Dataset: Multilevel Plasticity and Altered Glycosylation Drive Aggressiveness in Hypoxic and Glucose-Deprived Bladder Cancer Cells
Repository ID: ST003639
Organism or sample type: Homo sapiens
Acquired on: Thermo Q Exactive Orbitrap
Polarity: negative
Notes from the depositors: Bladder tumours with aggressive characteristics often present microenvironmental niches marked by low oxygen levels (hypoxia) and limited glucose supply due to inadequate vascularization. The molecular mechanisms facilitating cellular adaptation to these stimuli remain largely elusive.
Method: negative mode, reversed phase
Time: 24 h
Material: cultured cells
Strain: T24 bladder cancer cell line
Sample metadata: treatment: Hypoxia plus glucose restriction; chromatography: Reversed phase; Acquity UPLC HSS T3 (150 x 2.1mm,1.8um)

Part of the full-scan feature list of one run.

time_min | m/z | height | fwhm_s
0.37 | 140.985 | 3.5e5 | 41
0.37 | 179.041 | 1.4e5 | 34
0.37 | 176.952 | 7.8e4 | 38
0.37 | 242.908 | 6.9e4 | 34
0.37 | 308.899 | 6.7e4 | 40
0.37 | 454.806 | 6.7e4 | 24
0.37 | 175.018 | 5.5e4 | 22
0.39 | 337.878 | 4.1e5 | 39
0.39 | 126.880 | 3.6e5 | 39
0.39 | 105.935 | 2.4e5 | 42
0.39 | 255.234 | 9.5e4 | 43
0.39 | 232.879 | 9.2e4 | 38
0.39 | 445.813 | 6.7e4 | 13
0.39 | 237.888 | 5.7e4 | 34
0.39 | 256.839 | 5.5e4 | 11
0.39 | 118.965 | 4.9e4 | 22
0.39 | 316.827 | 4.8e4 | 9
0.41 | 297.828 | 4.3e5 | 41
0.41 | 178.970 | 2.1e5 | 19
0.41 | 98.955 | 1.8e5 | 43
0.41 | 295.894 | 7.0e4 | 21
0.41 | 324.880 | 6.8e4 | 33
0.41 | 184.876 | 6.8e4 | 29
0.41 | 469.799 | 5.9e4 | 16
0.41 | 456.755 | 5.7e4 | 33
0.41 | 248.888 | 5.2e4 | 11
0.44 | 437.815 | 2.9e5 | 39
0.44 | 357.840 | 1.7e5 | 41
0.44 | 203.937 | 1.2e5 | 39
0.44 | 169.087 | 6.1e4 | 25
0.44 | 186.864 | 4.9e4 | 24
0.46 | 239.916 | 2.2e5 | 36
0.46 | 190.858 | 9.3e4 | 30
0.46 | 120.898 | 6.2e4 | 17
0.46 | 526.749 | 6.2e4 | 29
0.46 | 100.953 | 6.1e4 | 22
0.48 | 162.839 | 5.7e5 | 41
0.48 | 224.867 | 4.0e5 | 43
0.48 | 179.002 | 8.7e4 | 9
0.48 | 196.921 | 8.2e4 | 36
0.48 | 136.932 | 5.9e4 | 38
0.48 | 341.819 | 5.0e4 | 9
0.50 | 178.970 | 1.7e5 | 20
0.50 | 178.971 | 1.3e5 | 8
0.50 | 226.971 | 6.4e4 | 24
0.50 | 408.812 | 6.2e4 | 32
0.50 | 435.821 | 5.6e4 | 8
0.50 | 316.872 | 5.6e4 | 32
0.50 | 226.913 | 5.4e4 | 13
0.50 | 296.948 | 5.4e4 | 15
0.50 | 168.931 | 5.1e4 | 13
0.50 | 271.888 | 5.0e4 | 7
0.55 | 155.026 | 4.7e4 | 16
0.57 | 421.841 | 1.2e5 | 41
0.57 | 252.830 | 6.7e4 | 16
0.57 | 115.920 | 4.7e4 | 8
0.59 | 324.847 | 4.4e5 | 41
0.59 | 134.864 | 3.8e5 | 39
0.59 | 257.902 | 2.2e5 | 39
0.59 | 208.098 | 5.7e4 | 24
0.59 | 269.907 | 5.3e4 | 11
0.61 | 207.941 | 5.7e4 | 12
0.63 | 225.898 | 5.4e5 | 42
0.63 | 288.937 | 5.2e5 | 41
0.63 | 163.941 | 4.4e5 | 43
0.63 | 276.915 | 4.2e5 | 41
0.63 | 304.909 | 2.9e5 | 5
0.63 | 294.881 | 1.0e5 | 36
0.63 | 310.895 | 9.2e4 | 38
0.63 | 311.871 | 6.5e4 | 11
0.63 | 144.909 | 5.9e4 | 13
0.66 | 222.875 | 5.6e5 | 4
0.66 | 213.888 | 5.4e5 | 41
0.66 | 159.979 | 5.4e5 | 8
0.66 | 205.936 | 5.1e5 | 43
0.66 | 278.854 | 4.8e5 | 42
0.66 | 285.910 | 4.7e5 | 42
0.66 | 192.959 | 4.4e5 | 5
0.66 | 148.949 | 4.3e5 | 7
0.66 | 130.983 | 4.1e5 | 7
0.66 | 161.925 | 4.1e5 | 43
0.66 | 136.872 | 3.6e5 | 4
0.66 | 164.934 | 3.2e5 | 7
0.66 | 172.958 | 3.1e5 | 41
0.66 | 211.908 | 3.1e5 | 42
0.66 | 241.883 | 2.9e5 | 42
0.66 | 272.960 | 2.8e5 | 4
0.66 | 150.946 | 1.9e5 | 7
0.66 | 208.961 | 1.6e5 | 5
0.66 | 183.913 | 1.6e5 | 41
0.66 | 154.932 | 1.5e5 | 5
0.66 | 277.905 | 1.1e5 | 5
0.66 | 205.916 | 9.6e4 | 41
0.66 | 295.844 | 7.5e4 | 16
0.66 | 177.845 | 7.1e4 | 15
0.66 | 267.875 | 7.1e4 | 33
0.66 | 233.880 | 5.7e4 | 7
0.68 | 134.047 | 5.4e4 | 11
0.70 | 247.924 | 3.8e5 | 5
0.70 | 145.098 | 3.6e5 | 6
0.70 | 343.895 | 1.5e5 | 5
0.72 | 164.947 | 5.3e5 | 6
0.72 | 122.987 | 2.5e5 | 6
0.76 | 444.892 | 5.6e5 | 4
0.76 | 113.980 | 4.1e5 | 5
0.79 | 154.062 | 4.2e5 | 7
0.79 | 173.104 | 3.6e5 | 6
0.81 | 104.034 | 3.1e5 | 5
0.81 | 368.758 | 1.4e5 | 6
0.83 | 350.787 | 5.9e5 | 10
0.83 | 228.813 | 5.2e5 | 6
0.83 | 271.927 | 5.2e5 | 5
0.83 | 219.979 | 5.1e5 | 5
0.83 | 202.802 | 4.8e5 | 12
0.83 | 392.755 | 4.7e5 | 7
0.83 | 263.961 | 4.6e5 | 3
0.83 | 287.940 | 4.6e5 | 3
0.83 | 470.699 | 4.5e5 | 5
0.83 | 377.087 | 4.4e5 | 3
0.83 | 322.046 | 4.4e5 | 5
0.83 | 259.809 | 3.9e5 | 14
0.83 | 506.676 | 3.5e5 | 5
0.83 | 213.968 | 3.4e5 | 5
0.83 | 197.970 | 3.2e5 | 8
0.83 | 321.920 | 2.2e5 | 5
0.83 | 255.930 | 2.2e5 | 6
0.83 | 199.792 | 2.0e5 | 21
0.83 | 334.929 | 1.9e5 | 12
0.85 | 287.988 | 5.6e5 | 6
0.85 | 286.820 | 5.4e5 | 11
0.85 | 412.740 | 5.2e5 | 7
0.85 | 404.736 | 5.1e5 | 6
0.85 | 468.702 | 5.0e5 | 6
0.85 | 344.779 | 4.9e5 | 10
0.85 | 288.817 | 4.8e5 | 12
0.85 | 446.720 | 4.5e5 | 5
0.85 | 408.746 | 4.5e5 | 7
0.85 | 720.063 | 4.3e5 | 5
0.85 | 354.781 | 3.8e5 | 8
0.85 | 257.812 | 3.7e5 | 27
0.85 | 250.861 | 3.6e5 | 12
0.85 | 348.773 | 3.3e5 | 10
0.85 | 406.732 | 3.2e5 | 6
0.85 | 402.739 | 2.8e5 | 10
0.85 | 94.948 | 2.7e5 | 8
0.85 | 94.921 | 2.4e5 | 8
0.85 | 230.858 | 2.4e5 | 8
0.85 | 348.945 | 2.4e5 | 12
0.85 | 426.717 | 2.1e5 | 6
0.85 | 244.023 | 2.0e5 | 11
0.85 | 364.957 | 1.7e5 | 10
0.85 | 296.822 | 1.7e5 | 12
0.85 | 508.720 | 1.6e5 | 11
0.85 | 238.863 | 1.6e5 | 14
0.85 | 428.714 | 1.5e5 | 7
0.85 | 335.719 | 1.4e5 | 15
0.85 | 324.738 | 1.3e5 | 16
0.85 | 438.658 | 1.3e5 | 16
0.85 | 659.923 | 1.2e5 | 8
0.86 | 216.881 | 4.9e5 | 12
0.86 | 461.974 | 4.8e5 | 4
0.86 | 392.803 | 4.8e5 | 12
0.86 | 199.879 | 4.3e5 | 10
0.86 | 92.951 | 3.5e5 | 11
0.86 | 160.895 | 2.6e5 | 16
0.86 | 228.862 | 2.5e5 | 10
0.86 | 199.833 | 2.4e5 | 6
0.86 | 280.036 | 2.3e5 | 15
0.86 | 448.764 | 2.3e5 | 11
0.86 | 380.989 | 2.3e5 | 5
0.86 | 452.758 | 2.0e5 | 10
0.86 | 110.984 | 2.0e5 | 11
0.86 | 172.899 | 1.7e5 | 9
0.86 | 290.814 | 1.5e5 | 12
0.86 | 164.984 | 1.4e5 | 12
0.89 | 400.004 | 5.1e5 | 4
0.89 | 170.902 | 4.9e5 | 12
0.89 | 248.864 | 3.8e5 | 12
0.89 | 251.990 | 3.7e5 | 11
0.89 | 185.993 | 3.5e5 | 7
0.89 | 303.084 | 3.5e5 | 5
0.89 | 138.914 | 3.2e5 | 14
0.89 | 190.973 | 2.8e5 | 4
0.91 | 224.867 | 4.6e5 | 7
0.91 | 336.716 | 3.9e5 | 16
0.91 | 256.877 | 2.4e5 | 13
0.91 | 212.857 | 2.1e5 | 9
0.91 | 334.719 | 2.1e5 | 15
0.91 | 214.854 | 2.1e5 | 24
0.91 | 266.779 | 2.0e5 | 15
0.91 | 222.795 | 1.9e5 | 14
0.91 | 290.862 | 1.7e5 | 6
0.91 | 452.634 | 1.6e5 | 14
0.91 | 472.744 | 1.6e5 | 5
0.91 | 364.737 | 1.2e5 | 11
0.93 | 260.788 | 5.9e5 | 17
0.93 | 195.736 | 5.3e5 | 13
0.93 | 264.782 | 4.9e5 | 17
0.93 | 220.798 | 4.9e5 | 11
0.93 | 320.744 | 3.7e5 | 19
0.93 | 450.761 | 3.5e5 | 11
0.93 | 166.969 | 3.4e5 | 6
0.93 | 338.713 | 3.3e5 | 16
0.93 | 264.829 | 3.3e5 | 14
0.93 | 202.828 | 3.2e5 | 15
0.93 | 199.728 | 3.0e5 | 13
0.93 | 218.801 | 3.0e5 | 15
0.93 | 125.000 | 3.0e5 | 5
0.93 | 322.741 | 2.8e5 | 18
0.93 | 362.740 | 2.5e5 | 17
0.93 | 302.784 | 2.3e5 | 18
0.93 | 360.743 | 2.2e5 | 15
0.93 | 206.822 | 2.1e5 | 11
0.93 | 230.849 | 2.0e5 | 15
0.93 | 318.747 | 2.0e5 | 16
0.93 | 338.761 | 1.7e5 | 14
0.93 | 98.973 | 1.7e5 | 14
0.93 | 277.760 | 1.6e5 | 13
0.93 | 336.841 | 1.6e5 | 9
0.93 | 452.806 | 1.5e5 | 6
0.93 | 422.696 | 1.4e5 | 10
0.93 | 198.924 | 1.4e5 | 5
0.93 | 378.702 | 1.4e5 | 16
0.93 | 326.782 | 1.3e5 | 8
0.93 | 200.921 | 1.2e5 | 8
0.93 | 342.755 | 1.2e5 | 9
0.95 | 206.870 | 5.7e5 | 14
0.95 | 390.806 | 4.9e5 | 12
0.95 | 204.825 | 4.2e5 | 11
0.95 | 197.777 | 4.2e5 | 9
0.95 | 208.867 | 3.8e5 | 15
0.95 | 195.783 | 3.7e5 | 19
0.95 | 199.797 | 3.6e5 | 10
0.95 | 192.881 | 3.5e5 | 10
0.95 | 228.852 | 3.5e5 | 17
0.95 | 266.826 | 3.1e5 | 13
0.95 | 324.785 | 3.0e5 | 10
0.95 | 197.841 | 2.6e5 | 6
0.95 | 194.878 | 2.6e5 | 11
0.95 | 282.799 | 2.5e5 | 11
0.95 | 420.699 | 2.3e5 | 13
0.95 | 280.802 | 2.2e5 | 14
0.95 | 286.811 | 2.1e5 | 16
0.95 | 195.843 | 2.0e5 | 18
0.95 | 160.820 | 2.0e5 | 19
0.95 | 322.788 | 2.0e5 | 11
0.95 | 229.012 | 1.8e5 | 16
0.95 | 348.821 | 1.8e5 | 10
0.95 | 288.808 | 1.7e5 | 22
0.95 | 340.710 | 1.6e5 | 15
0.95 | 380.700 | 1.4e5 | 18
0.95 | 252.906 | 1.3e5 | 9
0.95 | 350.818 | 1.3e5 | 9
0.95 | 354.829 | 1.3e5 | 8
0.95 | 252.837 | 1.2e5 | 9
0.95 | 290.833 | 1.0e5 | 14
0.95 | 129.019 | 9.9e4 | 10
0.95 | 281.802 | 9.9e4 | 10
0.97 | 276.885 | 5.6e5 | 11
0.97 | 336.888 | 4.5e5 | 10
0.97 | 336.879 | 4.3e5 | 6
0.97 | 224.839 | 3.7e5 | 22
0.97 | 160.849 | 3.6e5 | 14
0.97 | 87.008 | 3.4e5 | 15
0.97 | 314.906 | 2.9e5 | 11
0.97 | 394.848 | 2.8e5 | 9
0.97 | 174.915 | 2.4e5 | 22
0.97 | 284.843 | 2.1e5 | 10
0.97 | 340.758 | 1.9e5 | 15
0.97 | 142.974 | 1.9e5 | 17
0.97 | 312.950 | 1.9e5 | 15
0.97 | 332.837 | 1.7e5 | 8
0.97 | 178.898 | 1.6e5 | 10
0.97 | 354.772 | 1.5e5 | 10
0.97 | 414.774 | 1.4e5 | 9
0.97 | 190.892 | 1.2e5 | 13
0.97 | 326.830 | 1.2e5 | 17
0.97 | 223.843 | 1.1e5 | 9
0.97 | 310.790 | 1.0e5 | 8
0.97 | 290.852 | 1.0e5 | 6
0.97 | 334.834 | 8.8e4 | 6
0.99 | 296.860 | 5.7e5 | 9
0.99 | 117.018 | 5.4e5 | 10
0.99 | 164.947 | 5.4e5 | 13
0.99 | 98.955 | 5.2e5 | 13
0.99 | 212.878 | 4.7e5 | 13
0.99 | 176.900 | 4.5e5 | 13
0.99 | 292.819 | 4.4e5 | 11
0.99 | 354.819 | 3.1e5 | 9
0.99 | 214.875 | 3.0e5 | 13
0.99 | 115.003 | 2.9e5 | 9
0.99 | 356.816 | 2.1e5 | 6
0.99 | 238.901 | 1.9e5 | 9
0.99 | 306.816 | 1.9e5 | 13
0.99 | 112.958 | 1.7e5 | 24
0.99 | 304.771 | 1.6e5 | 13
0.99 | 250.834 | 1.6e5 | 10
0.99 | 304.781 | 1.6e5 | 19
0.99 | 302.774 | 1.5e5 | 13
0.99 | 197.823 | 1.5e5 | 19
0.99 | 336.869 | 1.5e5 | 5
0.99 | 199.835 | 1.5e5 | 24
0.99 | 162.861 | 1.5e5 | 10
0.99 | 160.863 | 1.4e5 | 17
0.99 | 412.777 | 1.4e5 | 8
0.99 | 358.861 | 1.3e5 | 6
0.99 | 290.843 | 1.2e5 | 6
0.99 | 97.958 | 1.1e5 | 8
0.99 | 195.786 | 1.1e5 | 19
0.99 | 416.820 | 1.0e5 | 6
0.99 | 284.796 | 1.0e5 | 6
0.99 | 306.825 | 9.9e4 | 11
0.99 | 382.744 | 8.6e4 | 6
1.01 | 294.816 | 4.4e5 | 10
1.01 | 216.910 | 3.7e5 | 9
1.01 | 186.856 | 3.6e5 | 54
1.01 | 352.775 | 2.4e5 | 11
1.01 | 228.843 | 2.4e5 | 13
1.01 | 276.875 | 2.3e5 | 11
1.01 | 298.857 | 2.1e5 | 13
1.01 | 244.815 | 2.1e5 | 17
1.01 | 174.947 | 1.7e5 | 9
1.01 | 202.910 | 1.7e5 | 23
1.01 | 265.996 | 1.7e5 | 13
1.01 | 174.905 | 1.7e5 | 14
1.01 | 296.813 | 1.6e5 | 9
1.01 | 246.812 | 1.5e5 | 14
1.01 | 230.840 | 1.5e5 | 17
1.01 | 188.853 | 1.4e5 | 12
1.01 | 284.834 | 1.4e5 | 10
1.01 | 198.908 | 1.3e5 | 5
1.01 | 161.045 | 1.1e5 | 8
1.01 | 118.941 | 1.1e5 | 5
1.01 | 252.831 | 8.8e4 | 5
1.01 | 176.911 | 7.7e4 | 6
1.03 | 288.799 | 1.4e5 | 13
1.03 | 362.730 | 9.9e4 | 9
1.06 | 197.792 | 1.2e5 | 15
1.08 | 121.943 | 4.3e5 | 27
1.08 | 186.915 | 1.2e5 | 13
1.08 | 200.910 | 1.1e5 | 13
1.08 | 346.672 | 1.1e5 | 13
1.10 | 434.581 | 1.4e5 | 9
1.10 | 411.654 | 1.3e5 | 8
1.10 | 413.651 | 1.2e5 | 6
1.10 | 295.821 | 1.2e5 | 10
1.10 | 276.833 | 1.1e5 | 9
1.10 | 134.894 | 8.4e4 | 8
1.10 | 300.862 | 7.4e4 | 10
1.10 | 170.847 | 7.3e4 | 5
1.12 | 225.062 | 2.0e5 | 47
1.12 | 278.830 | 1.9e5 | 12
1.12 | 223.822 | 1.4e5 | 17
1.12 | 416.610 | 1.3e5 | 9
1.12 | 220.871 | 1.0e5 | 9
1.12 | 272.814 | 1.0e5 | 14
1.12 | 210.834 | 9.5e4 | 39
1.12 | 286.862 | 9.2e4 | 7
1.12 | 186.930 | 8.7e4 | 14
1.12 | 436.578 | 8.1e4 | 9
1.12 | 207.758 | 7.6e4 | 10
1.12 | 270.912 | 6.9e4 | 13
1.12 | 152.035 | 6.1e4 | 12
1.14 | 164.957 | 5.4e5 | 18
1.14 | 208.837 | 2.7e5 | 14
1.14 | 140.917 | 2.4e5 | 18
1.14 | 339.750 | 1.4e5 | 11
1.14 | 175.849 | 1.4e5 | 24
1.14 | 222.916 | 1.2e5 | 14
1.14 | 159.855 | 1.2e5 | 38
1.14 | 337.753 | 9.8e4 | 10
1.14 | 293.824 | 9.0e4 | 6
1.14 | 288.859 | 8.0e4 | 8
1.14 | 135.044 | 7.4e4 | 18
1.16 | 221.835 | 5.5e5 | 14
1.16 | 211.831 | 4.9e5 | 14
1.16 | 223.832 | 3.1e5 | 17
1.16 | 228.065 | 2.0e5 | 50
1.16 | 418.607 | 1.6e5 | 10
1.16 | 432.583 | 1.4e5 | 10
1.16 | 441.683 | 1.1e5 | 10
1.16 | 244.898 | 1.0e5 | 9
1.16 | 183.836 | 9.7e4 | 10
1.16 | 246.822 | 8.3e4 | 12
1.16 | 280.845 | 8.1e4 | 8
1.16 | 305.808 | 7.6e4 | 10
1.16 | 223.849 | 6.3e4 | 6
1.16 | 237.801 | 6.3e4 | 8
1.18 | 165.843 | 5.6e5 | 14
1.18 | 170.946 | 3.2e5 | 58
1.18 | 138.920 | 3.0e5 | 29
1.18 | 145.880 | 1.9e5 | 40
1.18 | 129.867 | 1.5e5 | 41
1.18 | 142.951 | 1.4e5 | 53
1.18 | 277.770 | 1.2e5 | 8
1.18 | 198.913 | 1.1e5 | 13
1.18 | 224.883 | 1.0e5 | 34
1.18 | 205.832 | 1.0e5 | 30
1.18 | 207.829 | 9.2e4 | 18
1.18 | 420.604 | 8.4e4 | 8
